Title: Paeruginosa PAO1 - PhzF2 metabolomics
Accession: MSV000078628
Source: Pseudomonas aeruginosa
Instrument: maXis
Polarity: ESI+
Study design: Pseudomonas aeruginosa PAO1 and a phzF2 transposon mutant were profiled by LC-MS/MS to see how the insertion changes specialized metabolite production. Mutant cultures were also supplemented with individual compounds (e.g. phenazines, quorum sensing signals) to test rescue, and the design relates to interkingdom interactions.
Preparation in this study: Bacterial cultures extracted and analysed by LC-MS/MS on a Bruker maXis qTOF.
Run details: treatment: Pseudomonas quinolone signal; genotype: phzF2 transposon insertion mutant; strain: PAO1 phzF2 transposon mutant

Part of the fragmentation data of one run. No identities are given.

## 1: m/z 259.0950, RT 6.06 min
<moz>168.1032 157.9893 141.9721 140.0007 136.0320 132.1021 131.0523 130.0510 121.0472 70.9641</moz>
<I>5 6 5 6 6 27 12 100 7 8</I>

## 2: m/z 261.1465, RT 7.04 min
<moz>195.1170 190.9882 190.0360 187.9884 170.0824 168.1002 156.0977 156.0033 154.0129 152.9881 152.1432 143.0613 133.1024 132.9579 132.1024 132.0516 131.0936 131.0544 130.0495</moz>
<I>10 5 5 5 4 5 6 5 5 5 6 5 15 6 100 6 7 5 42</I>

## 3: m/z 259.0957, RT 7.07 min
<moz>233.2113 231.0392 214.1313 213.1249 210.9849 195.1113 195.0295 187.8956 178.9877 171.9477 170.0833 152.1334 147.0749 145.8573 144.0762 133.1076 132.1020 131.0553 130.0502 122.0970 117.9625 102.0583 95.0848</moz>
<I>5 5 7 25 5 15 5 5 5 5 5 5 5 5 5 9 79 9 100 5 5 5 5</I>

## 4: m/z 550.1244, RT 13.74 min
<moz>548.2822 532.2224 531.3146 521.2838 485.2039 395.1988 377.1594 368.0287 315.0471 264.1186 249.1052 241.1206 223.1115 213.1277 211.0659 209.0508 200.1414 191.0426 152.0560 129.1024 125.0368 112.0502 97.0280</moz>
<I>5 5 5 6 6 6 6 6 6 5 6 7 7 5 7 5 6 6 23 8 5 100 26</I>

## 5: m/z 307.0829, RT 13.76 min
<moz>153.0591 152.0567 137.0652 136.0620 135.0316 119.0356 113.0349 110.0335 97.0292</moz>
<I>12 100 4 74 13 3 2 5 6</I>

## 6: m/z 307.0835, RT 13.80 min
<moz>295.1457 250.0985 227.1092 153.0598 153.0435 152.0570 137.0644 136.0621 135.0296 128.0699 110.0381 97.0282</moz>
<I>3 4 3 5 4 100 7 68 11 2 2 6</I>

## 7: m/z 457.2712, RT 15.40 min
<moz>403.1871 331.1139 317.2048 303.2340 296.1672 281.1889 269.1473 253.1664 245.1131 238.1530 216.0645 215.1291 214.1271 213.1260 209.1345 203.1044 196.1304 192.1080 189.0091 188.1735 187.1102 185.1648 182.0798 181.1353 153.0715 150.0850 146.0655 142.0853 130.1050 130.0478 129.0977 128.0740 120.0795 113.0751 110.0730 103.0610</moz>
<I>9 8 8 11 9 9 9 8 100 8 8 9 10 13 8 8 8 8 9 8 14 23 8 8 10 8 8 8 10 10 17 10 12 10 15 11</I>

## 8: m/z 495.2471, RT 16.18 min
<moz>465.2148 421.1141 415.1414 387.2392 317.1862 304.0664 295.1184 275.1409 267.1114 263.1403 260.1188 259.1167 257.1245 253.1355 251.1684 249.1550 248.1680 244.1282 233.1167 227.1722 217.0851 214.1667 213.1581 202.0845 198.1140 195.0381 189.0889 185.1586 171.1495 160.0778 156.0812 147.1138 136.0783 129.1033 114.0906 110.0697</moz>
<I>8 8 9 8 8 9 8 8 8 11 26 100 8 8 8 17 11 10 18 8 8 10 33 8 12 8 9 9 23 8 14 8 14 13 24 28</I>

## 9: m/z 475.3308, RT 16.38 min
<moz>367.2361 315.9953 314.1195 289.1440 281.0930 279.1263 267.0547 263.1354 258.1566 251.1653 250.1591 249.1584 243.1373 236.0839 231.0720 228.0512 227.1063 201.1212 200.1514 200.0910 195.1145 188.1122 187.0693 182.1219 181.0983 171.0834 167.0811 165.1054 159.0754 148.0594 145.0494 141.1014 136.0794 130.0849 129.1021 120.0782</moz>
<I>3 4 3 4 4 5 3 6 3 4 12 100 5 4 3 6 7 6 3 3 3 4 5 4 5 6 3 6 5 4 3 3 7 3 7 12</I>

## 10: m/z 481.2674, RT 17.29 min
<moz>481.2633 394.1797 389.1467 383.1958 351.1680 307.2016 302.1122 293.1369 289.1099 287.1119 285.0890 284.1044 259.1134 249.1429 249.0707 247.0640 243.0797 234.1294 217.1319 213.1684 209.0630 205.0947 191.1237 187.9966 185.0989 181.0943 169.0788 155.1169 153.0906 140.0730 130.0644 127.0883 122.0246 121.0841 120.0828 91.0587</moz>
<I>100 8 9 9 9 11 9 9 9 9 14 8 13 8 8 8 9 8 8 9 8 9 9 9 8 8 16 8 8 9 26 9 11 9 19 10</I>

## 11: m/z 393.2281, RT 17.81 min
<moz>310.1779 309.1806 273.1733 247.1355 241.0341 231.1673 231.1118 230.1413 230.0641 216.1260 214.0994 212.1216 210.1166 206.0951 198.1132 190.1264 189.0887 181.1062 180.1094 179.0862 177.1040 164.1074 160.0957 160.0500 156.0639 150.0944 149.0590 143.0256 132.1024 129.1082 128.1077 120.0785 115.0930 114.0916 105.0673 96.0822</moz>
<I>15 16 18 9 10 10 12 29 9 52 13 15 10 9 20 9 10 10 14 9 10 14 12 10 27 20 9 9 37 24 100 38 18 97 14 10</I>

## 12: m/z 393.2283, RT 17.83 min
<moz>339.1877 310.1892 309.1847 302.0823 296.9035 273.1814 263.1802 231.1700 230.1406 229.1701 228.1828 227.1749 217.1213 216.1247 212.1320 198.1131 196.1389 186.1749 180.1030 164.1067 162.0964 160.0956 159.0941 150.0907 145.0539 132.1023 130.0643 129.1079 128.1077 128.0500 127.0380 120.0826 115.1005 114.0911 100.1134 98.0882</moz>
<I>6 5 16 5 5 10 6 10 19 5 6 11 9 21 6 19 5 5 8 7 5 10 5 10 5 10 5 7 72 5 9 5 7 100 6 5</I>

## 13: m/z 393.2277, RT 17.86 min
<moz>391.1963 357.2146 309.1837 301.1924 289.2176 273.1796 258.1401 256.1237 231.1731 230.1401 227.1749 218.1240 217.1272 216.1219 212.1311 210.1509 198.1132 191.1089 180.1046 174.1117 173.1097 166.1208 164.1091 161.0684 160.0950 156.0639 152.1185 150.0910 138.0940 132.1019 129.1113 128.1070 115.0938 114.0915 100.1157 97.0473</moz>
<I>5 5 15 5 5 19 4 5 12 22 17 4 10 18 11 5 19 5 11 11 4 8 6 4 5 14 6 6 7 16 9 96 15 100 8 5</I>

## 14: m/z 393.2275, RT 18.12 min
<moz>331.1614 309.1831 283.1934 274.1869 273.1746 245.1078 241.1545 234.1373 231.1654 230.1410 227.1761 223.0194 217.1261 216.1220 213.1625 212.1265 210.1166 201.1288 198.1126 196.1391 183.1509 181.1035 181.0607 180.1001 174.1105 150.0921 144.0834 138.0921 132.1044 131.0618 128.1066 125.0589 120.0830 115.0959 114.0920 99.0438</moz>
<I>6 8 5 6 11 6 7 10 5 5 8 6 8 25 5 11 9 5 15 7 5 5 5 8 9 34 5 5 12 5 5 5 9 13 100 5</I>

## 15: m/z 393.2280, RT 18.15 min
<moz>390.1365 339.1851 315.0759 309.1774 251.1403 245.0987 242.1596 241.1581 237.1301 232.1685 231.1741 228.1796 227.1725 216.1237 216.0963 214.1104 201.1262 200.0462 182.1087 181.1750 174.1146 167.1275 166.0926 164.1055 156.1044 150.0921 146.0571 141.0803 130.0899 129.1024 120.9859 120.0791 115.0959 114.0919 109.0254 96.0823</moz>
<I>6 7 5 6 6 5 5 8 5 5 5 5 5 35 5 5 8 5 6 5 17 6 5 6 5 13 5 5 5 6 5 7 9 100 5 5</I>

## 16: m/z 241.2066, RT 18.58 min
<moz>205.0147 203.1286 194.9408 185.1171 140.1438 139.1139 131.0857 124.1182 123.1168 121.0995 108.0908 95.0872</moz>
<I>5 10 5 9 22 14 5 13 100 10 5 11</I>

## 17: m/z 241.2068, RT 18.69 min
<moz>209.0946 203.1285 201.0539 196.1196 185.1151 184.1329 182.1539 181.9340 179.0543 176.0683 172.0573 163.0650 159.9720 154.8853 142.0476 140.1423 139.1125 131.0891 124.1220 124.0724 123.1168 123.0591 121.1041 108.0949 102.0945 97.1042 95.0859 93.0702</moz>
<I>7 4 4 5 5 4 5 6 4 5 6 6 5 5 5 29 3 6 9 4 100 5 10 5 6 7 4 4</I>

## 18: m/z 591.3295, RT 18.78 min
<moz>479.0999 422.8207 417.1810 376.1442 360.9639 358.8553 353.2088 344.1754 332.1716 326.1328 325.2128 320.1495 316.1914 312.1595 298.1796 279.0892 277.1990 249.1647 248.1492 243.1408 241.1953 230.1153 228.1789 215.1455 212.1286 211.1727 205.1085 203.1039 187.1088 141.0350 133.0611 129.1069 128.1066 120.0796 111.0776 100.0734</moz>
<I>10 9 8 8 8 9 14 8 10 8 16 8 8 9 8 8 8 8 14 11 16 8 12 12 8 9 9 100 10 9 8 8 14 9 8 9</I>

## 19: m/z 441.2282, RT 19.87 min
<moz>349.1553 323.0175 322.1418 321.1834 306.9997 301.9170 301.0875 292.2424 275.1791 270.1047 250.0289 248.1415 231.1397 230.1399 211.0776 210.1139 210.0534 208.0968 176.1080 171.0834 168.9419 166.1212 166.0836 164.1086 162.0917 153.1039 144.0669 129.1105 128.1071 122.0928 121.9368 120.0801 117.0660 116.0720 109.0273 100.1108</moz>
<I>5 4 5 11 5 5 5 6 9 5 5 6 5 21 6 5 5 15 5 6 5 5 6 11 9 9 5 5 100 7 5 12 5 5 5 5</I>

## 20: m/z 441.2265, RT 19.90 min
<moz>438.2347 416.1754 359.1952 331.2054 329.1244 329.0955 322.8134 322.1778 321.1772 267.1068 263.1472 257.1725 257.1310 242.1441 234.1571 230.1383 212.1248 209.0950 208.0977 194.1174 191.1012 183.0490 180.1017 166.0868 164.1046 162.0908 154.0774 152.1077 132.1021 129.1116 128.1068 126.0908 121.0843 120.9990 120.0800 108.0765</moz>
<I>7 8 7 9 7 7 7 7 6 7 7 8 8 7 8 12 13 7 13 14 7 7 8 21 8 22 7 8 7 21 100 8 8 9 11 7</I>

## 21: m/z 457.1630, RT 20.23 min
<moz>457.1576 439.1381 383.1215 369.0406 365.1123 358.1744 349.2036 311.1455 295.1184 259.1115 251.0959 237.1810 234.8481 230.1669 223.1414 221.0937 209.1610 206.0383 186.1149 183.1053 161.0857</moz>
<I>100 6 6 6 14 6 6 6 6 6 6 5 6 6 6 6 7 6 6 6 6</I>

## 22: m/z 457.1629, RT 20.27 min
<moz>457.1602 455.1924 384.1472 383.1220 365.1137 343.1556 339.1363 249.1091 223.1805 210.1576 202.0736 192.1585 158.0094 99.0480</moz>
<I>100 4 4 3 2 5 3 4 4 7 4 3 4 4</I>

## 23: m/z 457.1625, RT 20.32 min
<moz>457.1585 455.1970 440.1886 383.1201 365.1135 340.1190 339.1370 315.2943 257.1116 242.1500 239.0934 201.1273 181.0982 175.0172 130.0395</moz>
<I>100 4 5 4 4 5 5 6 6 7 6 5 7 6 5</I>

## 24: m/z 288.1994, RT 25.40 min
<moz>272.1976 271.1873 270.1845 269.2346 199.1003 198.9945 187.0888 186.0884 185.0833 184.0726 176.0701 173.0778 172.0752 170.0592 160.0750 159.0669 158.0614 146.0537 131.0680 130.0615 121.0945 121.0106 111.0394 109.0974 95.0166</moz>
<I>6 48 100 6 12 8 4 10 12 13 7 7 33 7 24 71 6 7 7 6 7 7 7 7 6</I>

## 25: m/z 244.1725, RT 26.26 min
<moz>244.1702 242.1541 200.0966 199.0873 198.0906 187.0917 186.0847 185.0834 184.9908 184.0764 182.0950 173.0821 172.1069 172.0760 169.0824 168.0785 167.0733 161.0831 160.0730 159.0688 158.0623 155.0636 144.0787 144.0446 130.0638 120.0449 118.0749</moz>
<I>73 12 4 4 4 3 7 19 4 37 4 9 4 42 12 12 9 4 20 100 4 4 5 5 12 9 4</I>

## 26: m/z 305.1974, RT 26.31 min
<moz>305.1965 288.1921 287.1859 287.1499 286.2293 286.1820 277.8859 268.1722 266.1593 259.0673 247.0471 235.1048 213.2440 212.2396 189.0456 188.0736 184.0784 183.0708 177.0729 176.0720 174.0597 172.0799 162.0566 160.0747 159.0683 158.0647 151.1130 146.0261 128.9470 120.0845 92.0598</moz>
<I>16 3 25 4 4 100 3 4 3 3 4 3 8 39 4 5 4 3 4 9 3 4 9 3 10 2 3 4 3 5 3</I>

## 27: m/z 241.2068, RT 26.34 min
<moz>228.1234 199.0995 198.0936 186.0924 185.0830 184.0716 174.0935 173.9406 173.0833 172.0755 171.1043 162.0547 160.0753 159.0688 159.0431 158.1942 158.0608 145.0518 132.0792 130.0647 123.9432 120.0465 106.0070 105.0357 104.9105</moz>
<I>2 2 3 4 5 3 3 2 15 38 2 2 7 100 2 2 5 2 2 7 2 5 3 3 3</I>

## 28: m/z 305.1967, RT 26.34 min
<moz>305.1921 288.1934 287.1838 286.2774 286.1822 286.0756 285.1481 280.9032 268.1815 251.8844 247.0495 232.1593 226.1276 223.8728 213.2425 212.2377 202.0881 198.0919 188.0733 186.0527 184.0808 177.0739 176.0697 172.0758 163.0577 162.0520 160.0772 159.0661 158.0619 151.0028 113.0649 112.0439 92.0608 91.0539</moz>
<I>8 3 18 3 100 5 4 4 4 3 3 3 2 3 3 15 4 6 3 4 3 3 19 6 4 4 8 8 8 4 4 4 4 4</I>

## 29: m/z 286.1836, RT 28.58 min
<moz>286.1809 254.1532 241.1409 240.1387 226.1220 212.1059 200.1018 199.0965 198.0911 197.0865 188.0720 187.0595 186.0885 186.0562 185.0811 184.0756 183.0679 176.0688 175.0634 174.0558 173.0793 172.0751 171.0666 170.0591 162.0551 160.0757 159.0682 158.0593 156.0813 146.0605 145.0517 144.0445 132.0442 130.0648 129.0693 116.0490</moz>
<I>28 4 5 16 17 12 7 17 100 6 7 5 7 16 30 55 4 7 12 10 3 18 4 4 18 5 22 14 4 8 4 5 8 7 3 4</I>

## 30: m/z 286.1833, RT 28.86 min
<moz>286.1798 256.1905 241.1450 240.1404 226.1231 212.1080 201.0734 200.1046 199.0920 198.0922 188.0713 186.0883 186.0546 185.0792 184.9851 184.0738 183.0671 175.0607 172.0771 171.0715 167.0730 162.0538 160.0748 159.0687 158.0594 156.0428 154.0670 147.0628 146.0617 146.0229 145.0543 144.0464 132.0445 130.0630 119.0881 96.0898</moz>
<I>45 9 13 14 11 12 10 14 10 100 12 12 12 23 8 60 11 13 33 8 8 19 13 55 23 13 8 12 13 8 10 12 15 17 8 8</I>

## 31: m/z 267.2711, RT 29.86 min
<moz>214.1229 212.1083 199.0974 198.0889 186.0899 185.0830 184.0759 173.0832 172.0768 168.0805 160.0774 159.0682 158.0598 146.0578 145.0508 131.0912</moz>
<I>3 3 2 9 15 58 100 3 21 9 5 23 2 3 4 3</I>

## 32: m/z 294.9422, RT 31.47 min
<moz>293.1985 228.1405 212.1056 210.0966 200.1068 199.1022 198.0899 186.0920 185.0833 182.0978 173.0841 172.0761 161.1362 160.0773 159.0675 158.9667 158.0612 143.0781 139.0798 136.0365 130.0668 115.9692 112.1281 97.9920 95.0850</moz>
<I>6 6 5 6 6 12 7 5 14 6 24 94 6 11 100 6 9 9 7 5 13 6 6 6 6</I>

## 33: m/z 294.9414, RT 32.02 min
<moz>228.1443 213.1166 212.1090 211.0951 210.0909 200.1108 199.1008 198.0936 196.0893 186.0911 184.0783 183.0678 177.0302 173.0838 172.0764 162.0588 160.0769 159.0686 158.0606 146.0578 136.0087 130.0668 79.0390</moz>
<I>9 7 12 8 12 12 7 15 8 9 21 8 8 24 100 7 9 89 14 8 9 9 9</I>

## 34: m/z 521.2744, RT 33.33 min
<moz>380.1776 379.1721 379.1060 353.1438 352.1429 351.1394 339.2978 233.1180 217.1259 215.1060 208.0894 206.0864 205.0795 149.0196 135.0016 105.0712</moz>
<I>8 43 4 11 13 100 4 5 5 10 4 5 9 10 5 5</I>

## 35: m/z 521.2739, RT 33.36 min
<moz>521.2774 381.1721 380.1750 379.1700 379.1240 378.7331 353.1507 352.1406 351.1399 310.1433 279.0366 233.1162 223.1503 205.0760 193.0826 187.0738 184.0780 149.0245 105.0734 104.9965</moz>
<I>3 4 8 48 5 5 4 14 100 5 5 4 5 5 4 4 6 8 4 6</I>

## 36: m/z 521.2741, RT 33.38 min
<moz>521.2704 477.3307 381.1805 380.1863 379.1707 353.1459 352.1432 351.1399 332.1284 317.2072 291.1997 269.8595 265.0534 206.0867 205.0810 184.8934 184.0778 149.0162 104.9950 104.1054 98.9845</moz>
<I>6 4 4 4 32 3 17 100 3 4 3 4 4 3 7 5 4 6 5 4 4</I>

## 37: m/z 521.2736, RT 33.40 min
<moz>399.1970 380.1641 379.1714 352.1443 351.1388 233.1111 206.0893 205.0802 187.0711 184.0723 169.0063 152.0696 107.0658 105.0712 104.9927</moz>
<I>5 7 31 21 100 4 4 9 4 4 4 5 4 4 3</I>

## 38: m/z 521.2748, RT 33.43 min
<moz>397.1860 380.1762 379.1715 353.1485 352.1431 351.1401 327.2331 233.1145 205.0871 187.0665 149.0136 104.9910</moz>
<I>6 7 21 6 21 100 6 7 12 7 6 6</I>

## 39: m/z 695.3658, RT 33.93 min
<moz>695.3571 693.4576 650.7550 544.2494 527.2410 526.2338 525.2302 448.8039 379.1824 289.9258 289.0631 288.9042 284.9065 266.2691 251.0564 189.0071 159.1335 158.9639</moz>
<I>37 5 7 7 9 25 100 6 5 6 6 6 5 5 10 5 7 7</I>

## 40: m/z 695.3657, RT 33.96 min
<moz>695.3594 528.2236 527.2373 526.2343 525.2297 380.1665 327.1183 288.9279 251.0541 233.1103 149.0229 126.9877</moz>
<I>41 3 6 31 100 4 3 5 3 5 4 5</I>
